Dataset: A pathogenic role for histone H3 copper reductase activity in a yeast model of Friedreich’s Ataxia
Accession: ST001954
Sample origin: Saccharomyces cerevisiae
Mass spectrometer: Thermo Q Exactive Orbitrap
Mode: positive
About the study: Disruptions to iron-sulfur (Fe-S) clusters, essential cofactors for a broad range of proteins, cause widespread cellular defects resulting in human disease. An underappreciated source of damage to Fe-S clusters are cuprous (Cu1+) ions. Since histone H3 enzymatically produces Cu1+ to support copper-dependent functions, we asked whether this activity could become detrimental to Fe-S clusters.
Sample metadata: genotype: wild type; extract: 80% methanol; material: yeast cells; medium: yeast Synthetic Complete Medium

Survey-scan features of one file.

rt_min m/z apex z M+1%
2.19 267.1271 1.7e6 1 13
2.29 297.1375 2.6e6 1 13
2.34 148.0424 8.5e7 - -
2.34 298.0963 2.4e7 1 12
2.39 79.0217 5.7e6 - -
2.49 130.0863 2.1e6 1 7
2.59 123.0554 1.2e7 1 6
2.59 79.0218 1.0e7 1 2
2.64 167.0925 7.1e6 1 7
2.64 165.1133 4.9e6 1 9
2.69 123.0476 3.2e6 1 4
2.74 170.0922 5.2e6 1 7
2.78 161.0920 1.6e6 1 8
2.83 176.0375 4.3e6 1 8
2.88 148.0425 1.5e8 1 0
2.88 162.0581 9.4e7 1 7
2.88 205.0640 1.1e7 1 7
2.88 149.0459 8.5e6 1 2
2.88 140.0817 3.7e6 1 6
2.88 263.1386 3.3e6 1 16
2.88 252.1087 3.1e6 1 11
2.88 337.1421 2.7e6 1 13
2.88 137.0457 2.0e6 - -
2.93 351.1578 8.8e6 1 15
2.93 233.1493 5.2e6 1 12
3.03 229.1544 2.8e7 - -
3.03 170.0810 8.9e6 1 9
3.03 134.0811 1.7e6 1 6
3.03 88.0762 1.7e6 - -
3.07 303.1447 3.6e6 1 17
3.07 231.1337 2.3e6 - -
3.07 283.1039 2.0e6 1 12
3.12 168.0654 3.1e6 1 8
3.12 133.0971 1.8e6 1 5
3.17 146.0269 3.5e6 1 6
3.17 271.0742 1.6e6 1 12
3.22 124.0394 6.3e6 1 7
3.27 137.0457 3.8e6 1 6
3.32 269.1603 2.2e7 1 13
3.32 189.1233 1.3e7 1 9
3.32 378.2228 2.8e6 1 16
3.37 190.1071 2.2e8 1 9
3.37 144.1018 1.2e7 1 8
3.37 379.2069 1.6e6 1 16
3.37 148.0966 1.5e6 1 7
3.42 253.0928 7.1e6 1 11
3.42 408.2334 1.7e6 1 15
3.42 190.1000 1.5e6 1 5
3.47 219.1337 1.1e7 1 10
3.51 260.1601 5.9e6 1 12
3.56 268.1036 3.4e7 1 11
3.56 112.0508 3.0e6 1 4
3.56 247.1108 1.8e6 1 10
3.61 215.1389 2.6e7 1 12
3.61 258.1082 8.0e6 1 11
3.61 257.1128 7.2e6 1 11
3.61 302.1494 4.3e6 1 16
3.61 223.1074 3.4e6 1 11
3.71 211.1188 2.5e6 1 10
3.75 136.0617 8.7e7 1 0
3.75 134.0270 6.5e6 1 5
3.75 137.0650 4.7e6 1 2
3.75 146.0810 2.6e6 - -
3.75 318.2997 1.8e6 1 19
3.75 137.0588 1.6e6 - -
3.80 259.1186 2.3e6 - -
3.80 355.1718 2.1e6 1 14
3.85 220.1177 5.1e7 1 10
3.85 217.1181 8.3e6 1 10
3.90 210.1335 2.5e6 1 9
3.90 176.0916 1.5e6 1 8
3.94 298.1141 5.6e6 1 13
3.94 166.0735 2.6e6 1 7
3.94 342.1555 2.0e6 1 19
3.94 203.1025 1.7e6 1 10
3.99 272.1600 2.7e6 1 13
3.99 241.1543 1.6e6 - -
3.99 152.0566 1.6e6 1 6
4.04 175.1076 8.3e6 1 7
4.09 255.1448 1.9e7 1 11
4.09 166.1111 2.0e6 1 10
4.14 166.0861 3.8e8 1 10
4.14 120.0809 4.8e7 1 8
4.14 201.1232 2.8e6 1 10
4.19 246.1445 5.6e6 1 11
4.19 339.1545 5.6e6 1 16
4.19 205.1182 4.0e6 1 9
4.19 166.0800 2.4e6 - -
4.19 166.1085 2.1e6 1 10
4.19 377.1735 1.7e6 1 15
4.19 166.1421 1.6e6 1 10
4.19 103.0546 1.5e6 1 10
4.19 167.0835 1.5e6 - -
4.24 174.0760 2.1e7 1 8
4.24 156.0654 1.4e7 1 7
4.28 139.0977 1.3e7 1 7
4.28 210.1142 2.2e6 1 6
4.28 359.2647 2.1e6 1 18
4.33 86.0969 5.7e6 - -
4.33 305.1702 4.8e6 1 13
4.33 302.1243 2.9e6 1 16
4.43 137.0456 6.7e7 1 5
4.43 268.1401 1.7e7 1 12
4.47 162.0758 4.0e8 - -
4.47 132.0858 2.3e6 - -
4.52 132.1018 3.8e8 1 8
4.52 133.1051 2.9e7 1 3
4.52 86.0969 1.5e7 1 5
4.52 295.0658 2.9e6 1 12
4.52 162.0959 2.4e6 - -
4.52 159.0277 2.4e6 1 6
4.57 298.1141 2.3e7 1 13
4.57 162.0550 2.5e6 - -
4.62 162.0700 1.6e7 - -
4.62 132.0979 6.2e6 - -
4.62 253.1291 6.0e6 - -
4.62 162.0680 5.6e6 - -
4.62 132.0967 3.8e6 - -
4.62 258.1081 3.4e6 1 10
4.62 132.1187 2.6e6 1 7
4.62 162.0659 2.5e6 - -
4.62 132.0840 2.3e6 1 7
4.62 132.0952 1.6e6 - -
4.67 209.0917 5.1e6 1 9
4.67 132.1071 3.6e6 - -
4.67 132.1423 2.4e6 - -
4.71 162.0809 2.1e7 1 3
4.71 145.0494 9.2e6 - -
4.71 132.1063 5.9e6 - -
4.71 162.0980 4.6e6 1 7
4.71 162.1305 4.5e6 1 6
4.71 162.0848 3.3e6 1 19
4.71 150.0774 2.0e6 - -
4.76 221.0916 6.9e6 1 12
4.76 232.1288 2.4e6 1 11
4.76 260.1962 2.3e6 - -
4.81 130.0499 2.8e7 1 6
4.81 116.0708 2.0e7 1 5
4.81 162.0703 7.8e6 - -
4.81 162.0527 6.3e6 1 7
4.81 373.1629 4.1e6 1 14
4.81 162.1312 4.0e6 1 7
4.81 162.1006 3.6e6 1 10
4.81 184.0578 1.9e6 - -
4.86 162.0758 1.1e9 1 7
4.86 163.0732 4.5e6 - -
4.86 84.0448 3.1e6 1 5
4.86 133.0314 2.1e6 - -
4.86 231.1698 1.7e6 - -
4.90 430.1561 1.3e7 1 20
4.90 102.0553 2.5e6 - -
4.90 144.0654 2.1e6 - -
4.90 162.1284 1.9e6 - -
4.90 120.0656 1.7e6 - -
4.95 118.0864 4.3e6 1 6
5.00 168.0765 5.2e6 1 5
5.00 175.1075 4.7e6 1 9
5.00 537.1681 2.8e6 1 27
5.00 400.1821 1.8e6 - -
5.04 198.0871 3.5e7 1 9
5.04 161.0919 1.0e7 - -
5.04 319.1393 4.1e6 1 17
5.04 249.1077 1.9e6 - -
5.04 262.1181 1.6e6 1 26
5.09 150.0581 7.5e8 1 0
5.09 133.0317 5.6e7 1 6
5.09 151.0614 4.2e7 1 1
5.09 104.0531 1.1e7 1 4
5.09 418.1384 7.7e6 1 16
5.09 359.1029 3.5e6 1 10
5.09 164.0916 2.4e6 - -
5.09 280.1385 1.8e6 - -
5.13 269.0876 4.1e7 1 10
5.13 137.0457 3.9e7 1 5
5.13 338.1374 1.3e7 1 13
5.13 150.0794 2.4e6 - -
5.13 151.0551 1.9e6 - -
5.13 361.1454 1.5e6 1 14
5.18 473.1773 9.4e6 1 22
5.18 208.0636 7.7e6 1 8
5.23 189.0868 8.9e7 1 8
5.23 205.0970 8.8e7 1 12
5.23 188.0705 2.3e7 1 12
5.23 285.1188 8.2e6 1 12
5.23 393.1761 7.3e6 1 20
5.23 172.0603 6.2e6 1 6
5.23 224.1209 3.4e6 2 23
5.23 314.1704 3.1e6 1 16
5.23 409.1863 1.8e6 1 25
5.27 187.1077 1.3e7 1 9
5.27 191.1024 4.2e6 1 9
5.27 177.0691 2.5e6 1 7
5.27 171.0763 2.1e6 1 9
5.32 227.1136 1.6e7 1 10
5.32 213.1231 6.4e6 1 11
5.32 241.6576 3.6e6 2 25
5.32 194.0480 2.8e6 1 7
5.32 134.0811 2.8e6 1 6
5.32 198.2089 1.8e6 2 26
5.37 212.0949 2.9e7 - -
